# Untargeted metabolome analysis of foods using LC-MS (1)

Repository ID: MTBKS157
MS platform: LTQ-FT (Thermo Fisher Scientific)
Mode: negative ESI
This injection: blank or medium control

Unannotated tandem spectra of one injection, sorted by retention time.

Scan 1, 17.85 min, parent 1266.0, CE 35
1006.0 : 52; 1105.8 : 100; 1106.4 : 3

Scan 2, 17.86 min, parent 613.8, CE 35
306.1 : 14; 452.0 : 28; 493.9 : 29; 566.9 : 9; 568.1 : 12; 569.6 : 12; 570.6 : 26; 590.3 : 100; 604.8 : 16; 613.8 : 49

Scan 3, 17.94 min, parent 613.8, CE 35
551.7 : 24; 567.9 : 100; 569.4 : 63; 570.9 : 36; 577.9 : 81; 582.7 : 31; 590.3 : 80; 595.3 : 17; 596.0 : 54

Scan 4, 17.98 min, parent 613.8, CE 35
467.2 : 12; 508.1 : 21; 524.1 : 6; 567.9 : 29; 569.6 : 7; 570.7 : 37; 585.9 : 27; 590.9 : 100; 595.2 : 60; 596.1 : 22; 605.2 : 37

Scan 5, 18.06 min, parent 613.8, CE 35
466.9 : 57; 523.9 : 22; 567.8 : 100; 571.0 : 14; 582.4 : 14; 595.6 : 51; 596.5 : 69

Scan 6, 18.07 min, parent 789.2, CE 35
602.5 : 73; 619.1 : 47; 635.0 : 96; 681.4 : 58; 742.5 : 100; 789.5 : 67

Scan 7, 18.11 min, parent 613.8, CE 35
495.7 : 6; 508.9 : 11; 525.8 : 37; 528.8 : 15; 546.1 : 16; 567.0 : 8; 570.9 : 32; 577.0 : 28; 590.3 : 44; 591.3 : 7; 604.9 : 100

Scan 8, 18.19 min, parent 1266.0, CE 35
906.3 : 5; 1006.1 : 57; 1105.4 : 100; 1106.1 : 84; 1265.9 : 15

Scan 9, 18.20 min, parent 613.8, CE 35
239.2 : 56; 280.8 : 49; 550.3 : 35; 551.4 : 67; 560.2 : 87; 567.9 : 20; 569.7 : 64; 570.5 : 30; 590.9 : 15; 595.8 : 100; 613.9 : 34

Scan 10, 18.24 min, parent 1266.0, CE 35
1005.8 : 3; 1106.0 : 100; 1251.1 : 8; 1260.5 : 9

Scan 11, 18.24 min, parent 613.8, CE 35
551.9 : 15; 555.4 : 10; 568.2 : 100; 569.2 : 80; 569.9 : 7; 578.0 : 12; 592.0 : 25; 604.9 : 29; 605.9 : 30

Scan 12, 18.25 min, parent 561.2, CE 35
430.9 : 12; 474.1 : 10; 493.0 : 49; 515.0 : 41; 516.0 : 12; 517.5 : 20; 526.0 : 33; 530.2 : 48; 538.2 : 87; 540.4 : 100; 541.5 : 5; 542.9 : 18; 551.8 : 27; 561.0 : 15

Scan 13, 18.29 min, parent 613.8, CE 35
546.1 : 7; 550.0 : 38; 570.0 : 56; 577.7 : 32; 591.4 : 82; 595.3 : 29; 614.0 : 100

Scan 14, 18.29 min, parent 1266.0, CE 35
951.7 : 2; 1005.9 : 10; 1105.8 : 100; 1246.2 : 4

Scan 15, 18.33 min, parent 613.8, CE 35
523.7 : 46; 567.0 : 38; 568.0 : 10; 570.2 : 47; 576.8 : 100; 590.7 : 36; 603.9 : 20; 604.8 : 53; 613.6 : 9

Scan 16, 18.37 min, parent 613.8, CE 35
311.1 : 76; 504.6 : 57; 529.6 : 42; 553.7 : 68; 578.1 : 44; 590.3 : 100; 593.2 : 50; 596.0 : 47

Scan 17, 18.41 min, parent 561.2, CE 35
190.9 : 40; 447.0 : 19; 470.7 : 30; 472.9 : 21; 498.8 : 31; 499.9 : 32; 501.8 : 16; 502.9 : 20; 515.0 : 100; 517.2 : 85; 522.8 : 8; 537.8 : 23; 542.8 : 24; 543.6 : 87; 547.8 : 38; 552.9 : 32

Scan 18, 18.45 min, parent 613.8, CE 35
524.1 : 14; 525.7 : 8; 549.9 : 14; 568.0 : 25; 568.7 : 16; 590.3 : 100; 591.2 : 48; 592.2 : 37; 595.6 : 28

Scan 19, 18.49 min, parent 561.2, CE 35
277.0 : 15; 499.2 : 64; 514.9 : 100; 515.7 : 44; 517.4 : 18; 539.1 : 73; 543.0 : 22; 546.7 : 38; 549.4 : 79; 551.7 : 51; 561.2 : 80

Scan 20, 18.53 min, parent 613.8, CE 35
532.8 : 23; 539.9 : 20; 566.4 : 13; 567.8 : 56; 570.9 : 19; 574.7 : 24; 587.9 : 11; 590.1 : 25; 590.8 : 39; 595.8 : 100; 598.6 : 14; 604.7 : 45; 607.1 : 56

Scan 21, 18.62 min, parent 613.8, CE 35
451.1 : 25; 472.2 : 19; 560.1 : 11; 564.0 : 97; 567.9 : 23; 590.6 : 23; 598.8 : 7; 604.9 : 100

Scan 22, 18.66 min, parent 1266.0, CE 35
1006.3 : 3; 1106.0 : 100

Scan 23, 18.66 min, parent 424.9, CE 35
224.9 : 24; 339.5 : 21; 340.6 : 11; 350.8 : 48; 357.0 : 13; 378.9 : 49; 380.2 : 28; 381.1 : 51; 396.4 : 15; 401.9 : 22; 407.1 : 100; 416.2 : 54

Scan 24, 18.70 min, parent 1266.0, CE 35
1006.0 : 7; 1105.8 : 100

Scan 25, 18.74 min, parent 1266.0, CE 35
1106.0 : 100; 1106.7 : 9; 1160.5 : 4

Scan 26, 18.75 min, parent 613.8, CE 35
466.1 : 11; 494.3 : 31; 570.9 : 7; 577.3 : 25; 584.2 : 100; 591.5 : 23; 595.2 : 9; 603.7 : 27; 604.4 : 24

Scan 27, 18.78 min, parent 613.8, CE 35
266.0 : 9; 526.9 : 6; 529.0 : 16; 533.4 : 21; 541.8 : 31; 567.7 : 21; 569.9 : 40; 570.6 : 22; 577.4 : 12; 582.5 : 100; 584.8 : 7; 595.8 : 48

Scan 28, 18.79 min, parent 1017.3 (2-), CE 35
982.9 : 3; 1008.8 : 10; 1844.9 : 4; 1916.6 : 1; 1922.9 : 100; 1953.8 : 2; 1955.4 : 2; 1998.1 : 1

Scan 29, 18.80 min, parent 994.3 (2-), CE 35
670.0 : 3; 974.1 : 5; 976.3 : 2; 1793.8 : 1; 1800.9 : 2; 1828.1 : 4; 1834.2 : 3; 1924.9 : 6; 1940.2 : 19; 1942.6 : 2; 1955.7 : 1; 1960.0 : 2; 1975.5 : 100; 1988.9 : 3

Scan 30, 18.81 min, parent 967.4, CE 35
337.6 : 17; 807.1 : 100; 923.2 : 18; 944.2 : 18
